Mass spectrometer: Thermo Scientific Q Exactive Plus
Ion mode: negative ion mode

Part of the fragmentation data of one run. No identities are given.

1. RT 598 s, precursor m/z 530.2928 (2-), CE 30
74.0249 1.5
75.0087 5.5
85.0294 2.9
89.0244 3.8
94.1701 0.8
95.0138 1.5
96.9603 0.9
97.4379 2.5
97.4437 1.0
98.9557 1.0
99.0089 2.6
101.0243 6.6
113.0240 4.4
119.0348 1.9
131.0830 2.7
155.8113 0.8
239.1152 1.0
360.2440 1.7
386.2580 1.1
395.2621 5.4
395.7642 2.9
448.3080 1.4
449.3157 1.0
450.3136 3.4
521.2830 4.5
521.7906 3.3
530.2928 100.0
705.4955 3.0
723.5055 3.1
787.5305 1.1
805.5388 1.4
819.5541 1.7
837.5857 1.9
881.5790 3.2
882.5837 2.5
899.2457 0.9

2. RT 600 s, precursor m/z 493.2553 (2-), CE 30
71.0137 13.1
73.0293 4.4
75.0086 8.0
81.6117 3.4
85.0294 10.2
90.7014 3.5
101.0241 13.3
113.0241 11.2
113.5996 3.6
131.7101 4.0
140.2734 3.6
161.0453 5.5
173.7317 3.8
181.1701 3.2
246.0236 4.5
430.4417 4.2
445.9523 4.2
470.2517 100.0
470.7529 32.9
471.2546 6.5
617.4030 5.9
779.4752 15.7
780.4789 6.8

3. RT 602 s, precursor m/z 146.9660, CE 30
61.9883 100.0
67.9532 6.3
67.9573 4.1
87.9253 4.6
90.9336 2.2
102.9485 12.1
123.9464 3.2

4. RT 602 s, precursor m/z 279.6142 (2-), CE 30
51.3653 1.1
79.9574 1.2
96.9599 39.4
279.6139 100.0
462.2679 21.0
463.2711 5.8

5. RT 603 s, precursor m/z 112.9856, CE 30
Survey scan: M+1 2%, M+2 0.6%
53.2874 100.0
69.3314 94.0
85.4661 77.9
92.8845 83.8

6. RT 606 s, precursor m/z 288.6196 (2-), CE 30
57.0383 1.6
60.9872 1.6
68.6292 7.5
96.9598 19.2
97.4384 3.8
120.0814 2.7
138.2970 1.9
165.2527 1.8
288.6194 100.0
422.0795 1.7
480.2778 13.1

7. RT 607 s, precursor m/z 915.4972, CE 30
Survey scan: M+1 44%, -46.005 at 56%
80.7472 78.0
94.7496 96.2
97.6232 80.6
121.7659 100.0
130.8186 80.7
144.6071 90.7
223.7708 87.9
238.0066 91.2

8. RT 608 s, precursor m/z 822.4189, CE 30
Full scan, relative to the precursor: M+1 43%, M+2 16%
67.8831 29.0
111.0348 3.8
215.1597 3.6
286.9540 3.5
286.9854 4.0
387.0681 3.6
660.3400 7.0
772.4879 4.3
822.4195 100.0

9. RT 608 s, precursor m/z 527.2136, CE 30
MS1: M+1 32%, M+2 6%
59.0138 13.1
64.9316 4.6
71.0137 16.1
72.9929 4.7
77.0216 4.5
85.0295 36.3
89.8892 4.9
95.0137 9.8
95.9076 4.8
96.9600 22.4
103.0035 7.2
113.0244 57.4
117.0192 6.6
151.0405 11.1
167.0351 6.9
175.0254 29.5
182.0580 8.4
260.1420 17.3
275.1657 17.5
319.1559 12.6
325.2209 6.0
351.1813 22.5
382.6563 6.0
527.2064 100.0

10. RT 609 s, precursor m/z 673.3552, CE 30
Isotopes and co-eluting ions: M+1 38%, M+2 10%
61.9883 16.2
74.0247 15.1
96.9596 3.0
121.1079 3.2
251.9050 3.3
422.9637 4.5
610.3591 100.0
610.4581 4.2
611.3641 15.2

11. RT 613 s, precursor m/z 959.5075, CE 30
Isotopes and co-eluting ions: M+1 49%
69.9004 62.8
77.0823 57.9
127.8933 61.8
256.7727 65.9
514.5944 67.8
842.6235 100.0

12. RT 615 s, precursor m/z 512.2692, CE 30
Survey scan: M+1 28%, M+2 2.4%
56.9212 5.4
67.9013 2.0
67.9053 6.1
124.0066 1.3
249.8340 1.1
512.2685 100.0

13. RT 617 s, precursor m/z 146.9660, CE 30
58.9589 2.2
61.9884 100.0
87.9252 4.3
102.9485 8.5

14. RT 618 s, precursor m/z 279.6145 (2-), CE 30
50.8921 0.9
51.3651 1.4
56.7462 0.9
59.2486 0.9
62.0218 0.9
68.6823 2.8
79.9572 2.2
96.9599 37.5
97.4402 1.8
111.2875 0.9
120.7912 0.9
147.6941 0.9
150.7328 0.8
167.5303 0.9
279.6139 100.0
347.5146 1.1
462.2681 20.4
463.2731 4.7

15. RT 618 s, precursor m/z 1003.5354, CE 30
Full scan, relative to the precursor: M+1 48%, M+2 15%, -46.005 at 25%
72.0503 93.5
188.2051 100.0
191.9461 80.8
232.2007 81.5
242.0305 96.1
346.6551 87.9
510.8362 90.5
816.4527 95.5

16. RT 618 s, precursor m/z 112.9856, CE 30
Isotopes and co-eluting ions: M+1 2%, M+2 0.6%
54.4551 75.5
69.5103 74.3
73.8229 74.5
80.0254 89.5
100.1463 100.0
107.2629 78.1

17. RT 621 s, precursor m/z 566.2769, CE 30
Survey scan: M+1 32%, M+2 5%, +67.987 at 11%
498.2889 100.0
499.2932 12.2
500.8069 2.0
566.2802 15.2

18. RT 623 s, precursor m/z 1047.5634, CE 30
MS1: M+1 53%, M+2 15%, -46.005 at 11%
100.6982 67.3
133.5464 75.3
152.3375 61.4
360.1317 70.2
378.1461 66.8
772.1804 100.0

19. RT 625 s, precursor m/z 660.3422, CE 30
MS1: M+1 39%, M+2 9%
67.9045 0.5
498.2900 3.5
660.3420 100.0

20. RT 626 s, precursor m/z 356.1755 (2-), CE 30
57.6108 1.6
62.0686 1.9
75.0087 13.1
81.4211 1.9
85.0294 12.9
90.5941 2.0
98.6821 1.7
101.9045 1.6
104.0039 1.8
104.2218 1.7
113.0242 5.9
237.4149 1.8
241.9335 2.0
331.5389 1.9
356.1753 100.0
537.3259 20.7
538.3300 5.8
563.0320 2.1
637.3422 4.0
708.0428 2.0

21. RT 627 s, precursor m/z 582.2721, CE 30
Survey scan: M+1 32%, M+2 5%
514.2845 100.0
515.2866 11.7
582.2719 16.5

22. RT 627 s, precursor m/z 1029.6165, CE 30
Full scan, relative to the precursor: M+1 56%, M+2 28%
514.2844 100.0
515.2877 14.0

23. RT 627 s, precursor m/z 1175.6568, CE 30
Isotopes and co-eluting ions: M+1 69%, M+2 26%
514.2844 3.6
660.3421 100.0
661.3455 10.2

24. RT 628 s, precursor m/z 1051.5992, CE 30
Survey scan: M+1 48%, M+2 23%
514.2845 100.0
515.2865 7.7
1051.5977 33.8

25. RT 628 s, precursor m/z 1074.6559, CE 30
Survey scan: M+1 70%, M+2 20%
514.2842 100.0
515.2849 7.2
1029.6172 7.5

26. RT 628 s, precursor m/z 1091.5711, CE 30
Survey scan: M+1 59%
95.0747 25.1
133.0162 27.3
184.9642 25.9
216.8061 24.9
220.0529 24.2
514.2837 100.0
515.2878 45.6
537.6384 29.0
551.5516 25.8
658.6228 26.8
667.7894 28.6
771.6716 30.5
771.8383 31.4
876.6762 33.3
937.0763 29.4

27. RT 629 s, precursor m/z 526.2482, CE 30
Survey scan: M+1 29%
67.8817 26.9
74.0245 5.0
82.9723 2.8
86.9097 3.6
96.9600 100.0
109.9129 3.3
129.9411 3.4
312.7568 3.2
335.1795 3.7
385.4255 4.1
446.2861 3.4
526.2480 80.4

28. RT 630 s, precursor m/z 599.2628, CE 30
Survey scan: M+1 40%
61.9883 4.3
65.0633 2.4
100.9260 2.9
148.1816 2.5
345.6664 3.6
514.2846 100.0
515.2903 13.5
540.0461 2.8
599.2613 53.6

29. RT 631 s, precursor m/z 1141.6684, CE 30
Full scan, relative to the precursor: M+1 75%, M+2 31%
514.2840 100.0
515.2874 9.8

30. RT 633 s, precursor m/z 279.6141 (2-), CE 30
68.4444 2.1
96.9599 37.6
97.4394 11.3
173.5494 1.9
201.3483 2.3
212.4642 2.3
279.6139 100.0
462.2669 16.4
463.2703 6.5

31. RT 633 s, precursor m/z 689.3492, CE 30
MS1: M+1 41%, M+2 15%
61.9883 10.2
74.0247 19.4
165.0308 2.1
425.3495 2.3
476.7062 2.5
626.2492 3.7
626.3538 100.0
627.3586 12.8

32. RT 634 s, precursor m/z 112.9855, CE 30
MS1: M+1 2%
88.0043 12.6
97.4374 100.0
97.4887 13.1
100.8046 14.6
102.8081 12.0

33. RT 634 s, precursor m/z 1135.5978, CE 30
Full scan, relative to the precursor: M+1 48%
81.0315 23.4
234.1055 24.3
270.0834 30.4
463.2816 26.6
1135.5880 100.0

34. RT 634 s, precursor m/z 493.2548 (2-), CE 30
69.2576 3.7
71.0139 9.4
73.0296 3.4
85.0293 10.2
96.3493 4.4
97.4393 16.1
101.0244 7.2
113.0247 8.0
123.5672 4.0
143.9230 4.2
161.2906 3.9
172.6581 4.1
187.2313 4.2
201.2059 3.9
228.9692 3.5
262.1194 3.9
299.2996 3.6
470.2521 100.0
470.7523 36.9
471.2508 6.0
539.5769 4.0
595.5880 4.4
779.4761 12.3
941.5408 4.4

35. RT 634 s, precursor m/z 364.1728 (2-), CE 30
59.6568 1.7
62.3602 1.7
75.0086 12.6
76.3635 1.8
85.0293 8.8
112.0162 2.5
113.0241 4.5
145.0116 1.8
290.5608 1.8
364.1729 100.0
457.8560 1.8
493.5347 2.0
519.3195 2.7
553.3207 16.7
554.3281 2.8
647.3121 2.4
652.3502 2.0
653.3329 4.2

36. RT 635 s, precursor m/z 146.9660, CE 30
61.9883 100.0
87.9251 5.3
90.9334 2.5
102.9487 12.9

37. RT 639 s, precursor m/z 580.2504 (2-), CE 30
85.0293 4.2
86.0248 9.2
89.0239 1.6
97.4366 3.6
97.4426 3.2
99.0085 4.6
101.0241 3.6
113.0241 4.4
114.6687 1.5
119.0348 2.1
119.4932 1.5
120.0121 4.6
121.8189 1.6
124.0396 1.5
125.0242 3.5
139.0040 1.8
151.9845 13.3
168.0665 1.8
316.5005 1.7
472.9789 1.7
481.7595 24.6
482.2608 6.0
497.7490 12.3
498.2459 2.7
503.7551 8.2
520.7493 8.2
580.2509 100.0
626.4414 2.2
708.4319 2.0
772.5784 2.7
964.5592 17.5
965.5775 8.2
996.5015 3.0

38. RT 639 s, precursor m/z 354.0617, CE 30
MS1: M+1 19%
84.0088 10.6
85.9253 2.6
86.8691 2.1
129.9261 2.5
202.9994 2.4
269.0453 100.0
270.0508 2.9

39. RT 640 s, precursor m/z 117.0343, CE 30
84.6632 90.6
90.4285 80.7
94.9924 89.9
95.4331 100.0

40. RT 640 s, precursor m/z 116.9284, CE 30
51.6563 15.6
57.7927 14.6
97.4369 100.0
97.4438 42.7
98.6305 17.0
